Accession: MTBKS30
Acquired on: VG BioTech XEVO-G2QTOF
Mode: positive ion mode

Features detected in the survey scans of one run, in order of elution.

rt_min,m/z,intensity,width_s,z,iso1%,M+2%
11.46,170.103,1.4e2,8,-,-,-
11.46,381.163,1.4e2,14,-,-,-
11.47,631.118,3.4e2,8,-,-,-
11.47,525.216,2.4e2,9,-,-,-
11.47,170.093,1.7e2,14,-,-,-
11.47,524.363,1.3e2,4,-,-,-
11.47,345.038,1.2e2,15,-,-,-
11.48,284.294,3.6e2,6,-,-,-
11.48,502.340,3.2e2,10,-,-,-
11.48,431.245,2.6e2,9,-,-,-
11.48,236.147,2.2e2,16,-,-,-
11.49,523.855,3.4e2,9,2,84,-
11.49,436.341,3.0e2,6,-,-,-
11.49,556.335,1.9e2,6,-,-,-
11.51,501.842,3.1e2,10,-,-,-
11.51,1029.670,2.6e2,8,1,98,-
11.51,503.339,2.6e2,8,-,-,-
11.51,480.327,2.4e2,6,-,-,-
11.51,236.960,2.4e2,7,-,-,-
11.51,279.167,2.3e2,8,-,-,-
11.51,468.782,1.8e2,12,-,-,-
11.51,633.127,1.7e2,10,-,-,-
11.51,347.185,1.5e2,17,-,-,-
11.55,512.802,2.3e2,15,-,-,-
11.55,877.670,1.3e2,8,-,-,-
11.55,383.188,1.3e2,9,-,-,-
11.55,355.419,1.2e2,5,-,-,-
11.56,700.574,3.1e2,5,-,-,-
11.56,788.606,3.0e2,8,-,-,-
11.56,534.310,2.5e2,7,-,-,-
11.56,351.197,2.3e2,6,-,-,-
11.56,491.287,2.0e2,8,-,-,-
11.58,338.344,3.0e2,5,-,-,-
11.58,678.484,2.8e2,7,-,-,-
11.58,479.818,2.0e2,5,-,-,-
11.58,745.571,1.5e2,6,-,-,-
11.58,1030.666,1.3e2,9,-,-,-
11.59,501.373,3.1e2,6,-,-,-
11.59,832.631,3.0e2,9,-,-,-
11.59,480.426,3.0e2,8,-,-,-
11.59,899.589,2.9e2,7,-,-,-
11.59,591.400,2.9e2,7,-,-,-
11.59,491.298,2.5e2,13,-,-,-
11.59,242.284,2.3e2,12,-,-,-
11.59,591.430,1.2e2,9,-,-,-
11.61,634.421,3.0e2,6,-,-,-
11.61,153.140,2.8e2,9,-,-,-
11.61,233.081,2.5e2,12,-,-,-
11.61,635.432,2.0e2,14,-,-,-
11.61,508.450,1.8e2,5,-,-,-
11.61,569.479,1.6e2,7,-,-,-
11.61,170.097,1.5e2,8,-,-,-
11.62,568.486,3.3e2,10,-,-,-
11.62,459.313,1.7e2,12,-,-,-
11.62,375.216,1.5e2,11,-,-,-
11.62,338.332,1.3e2,14,-,-,-
11.62,635.456,1.2e2,7,-,-,-
11.64,811.532,4.0e2,5,-,-,-
11.64,788.626,1.6e2,5,-,-,-
11.67,354.406,3.6e2,21,-,-,-
11.67,111.019,2.4e2,10,-,-,-
11.67,234.963,1.9e2,11,-,-,-
11.67,232.809,1.3e2,7,-,-,-
11.67,377.142,1.3e2,9,-,-,-
11.68,353.210,3.1e2,7,-,-,-
11.68,254.154,3.1e2,19,-,-,-
11.68,143.124,3.0e2,18,-,-,-
11.68,429.247,2.1e2,6,-,-,-
11.68,331.150,1.6e2,7,-,-,-
11.68,832.648,1.5e2,4,-,-,-
11.68,485.327,1.3e2,7,-,-,-
11.68,275.123,1.2e2,17,-,-,-
11.68,279.098,1.1e2,6,-,-,-
11.69,191.960,1.3e2,7,-,-,-
11.69,365.151,1.2e2,8,-,-,-
11.69,427.152,1.2e2,6,-,-,-
11.70,202.181,2.5e2,4,-,-,-
11.70,766.525,2.1e2,7,-,-,-
11.70,124.084,2.1e2,5,-,-,-
11.70,242.287,1.8e2,6,-,-,-
11.70,383.185,1.8e2,9,-,-,-
11.70,284.330,1.8e2,19,-,-,-
11.71,351.187,3.8e2,5,1,38,-
11.71,942.637,1.3e2,6,-,-,-
11.71,212.164,1.1e2,4,-,-,-
11.72,365.176,2.6e2,6,-,-,-
11.72,235.178,2.5e2,15,-,-,-
11.72,525.225,2.4e2,4,-,-,-
11.72,336.205,1.7e2,8,-,-,-
11.72,189.959,1.6e2,21,-,-,-
11.72,633.414,1.4e2,2,-,-,-
11.72,853.594,1.3e2,6,-,-,-
11.72,103.132,1.3e2,14,-,-,-
11.74,367.185,3.6e2,9,-,-,-
11.74,565.150,2.6e2,10,-,-,-
11.74,251.189,1.7e2,5,-,-,-
11.74,158.152,1.6e2,10,-,-,-
11.74,425.163,1.5e2,4,-,-,-
11.74,351.205,1.4e2,7,-,-,-
11.75,233.080,2.2e2,6,-,-,-
11.75,465.342,1.4e2,6,-,-,-
11.75,391.290,1.2e2,10,-,-,-
11.76,198.151,3.0e2,7,-,-,-
11.76,200.166,2.4e2,4,-,-,-
11.76,242.280,2.1e2,5,-,-,-
11.76,568.479,1.4e2,2,-,-,-
11.77,589.401,2.1e2,6,-,-,-
11.77,353.215,1.8e2,8,-,-,-
11.77,277.104,1.6e2,13,-,-,-
11.77,112.016,1.2e2,9,-,-,-
11.80,112.086,3.4e2,19,-,-,-
11.80,184.131,2.5e2,13,-,-,-
11.80,184.986,2.0e2,6,-,-,-
11.81,367.187,3.6e2,27,-,-,-
11.81,525.213,1.9e2,5,-,-,-
11.81,246.115,1.9e2,6,-,-,-
11.81,422.307,1.7e2,5,-,-,-
11.81,111.091,1.6e2,23,-,-,-
11.82,637.405,4.2e2,10,-,-,-
11.82,236.141,3.0e2,5,-,-,-
11.82,273.104,1.4e2,18,-,-,-
11.82,248.897,1.3e2,7,-,-,-
11.83,158.120,2.6e2,5,-,-,-
11.83,200.130,2.5e2,5,-,-,-
11.83,275.125,1.7e2,4,-,-,-
11.84,198.145,2.0e2,7,-,-,-
11.84,381.164,1.5e2,9,-,-,-
11.84,139.913,1.5e2,9,-,-,-
11.84,355.413,1.2e2,13,-,-,-
11.85,814.496,3.4e2,7,-,-,-
11.85,187.126,2.2e2,9,-,-,-
11.85,677.450,2.2e2,7,-,-,-
11.86,140.106,1.6e2,4,-,-,-
11.86,331.149,1.5e2,8,-,-,-
11.86,121.063,1.2e2,15,-,-,-
11.87,124.085,3.2e2,3,-,-,-
11.87,353.201,2.6e2,11,-,-,-
11.87,413.171,2.1e2,4,-,-,-
11.87,337.216,2.1e2,4,-,-,-
11.87,242.287,2.0e2,14,-,-,-
11.87,336.199,1.3e2,4,-,-,-
11.88,365.150,1.4e2,3,-,-,-
11.89,797.159,1.3e2,7,-,-,-
11.90,228.196,2.5e2,5,-,-,-
11.90,429.234,2.5e2,7,-,-,-
11.90,171.145,2.3e2,13,-,-,-
11.90,425.156,1.4e2,6,-,-,-
11.90,182.183,1.1e2,4,-,-,-
11.94,365.166,3.4e2,14,-,-,-
11.94,143.125,3.0e2,21,-,-,-
11.94,570.345,3.0e2,5,-,-,-
11.94,349.184,2.3e2,5,-,-,-
11.94,363.159,2.2e2,9,-,-,-
11.94,182.195,1.5e2,7,-,-,-
11.95,548.334,3.8e2,9,2,98,-
11.95,236.964,3.6e2,6,-,-,-
11.95,970.651,3.3e2,8,-,-,-
11.95,549.323,2.5e2,5,-,-,-
11.95,122.923,2.4e2,5,-,-,-
11.95,284.332,2.1e2,9,-,-,-
11.95,927.623,2.1e2,8,-,-,-
11.95,516.357,2.0e2,9,2,36,-
11.95,482.795,2.0e2,10,-,-,-
11.95,86.075,1.4e2,11,-,-,-
11.96,970.616,1.6e2,6,-,-,-
11.96,164.935,1.2e2,8,-,-,-
11.97,504.312,4.3e2,10,-,-,-
11.97,794.555,3.9e2,9,-,-,-
11.97,526.812,3.1e2,6,2,75,-
11.97,184.133,2.3e2,4,-,-,-
11.97,795.541,2.0e2,7,-,-,-
11.97,482.287,1.8e2,12,-,-,-
11.97,207.163,1.7e2,6,-,-,-
11.97,538.368,1.5e2,10,-,-,-
11.97,202.185,1.4e2,8,-,-,-
11.97,354.420,1.2e2,4,-,-,-
11.98,1013.679,3.2e2,9,-,-,-
11.98,493.843,2.2e2,7,-,-,-
11.98,882.579,2.2e2,6,-,-,-
11.98,251.185,1.9e2,8,-,-,-
11.98,350.182,1.5e2,14,-,-,-
11.99,136.020,3.3e2,3,-,-,-
11.99,182.189,2.8e2,3,-,-,-
11.99,189.962,1.9e2,8,-,-,-
11.99,86.079,1.7e2,9,-,-,-
11.99,399.197,1.4e2,4,-,-,-
11.99,225.178,1.2e2,5,-,-,-
11.99,483.301,1.1e2,7,-,-,-
12.00,750.515,3.5e2,4,1,37,-
12.00,728.590,2.9e2,6,1,49,-
12.00,515.856,2.7e2,13,-,-,-
12.00,110.021,2.6e2,3,-,-,-
12.00,837.529,2.6e2,10,-,-,-
12.00,545.384,1.3e2,3,-,-,-
12.00,482.788,1.3e2,8,-,-,-
12.01,206.889,1.2e2,5,-,-,-
12.02,662.472,3.0e2,8,1,66,-
12.02,640.534,2.7e2,7,1,60,-
12.02,202.181,2.4e2,9,-,-,-
12.02,839.571,2.3e2,5,-,-,-
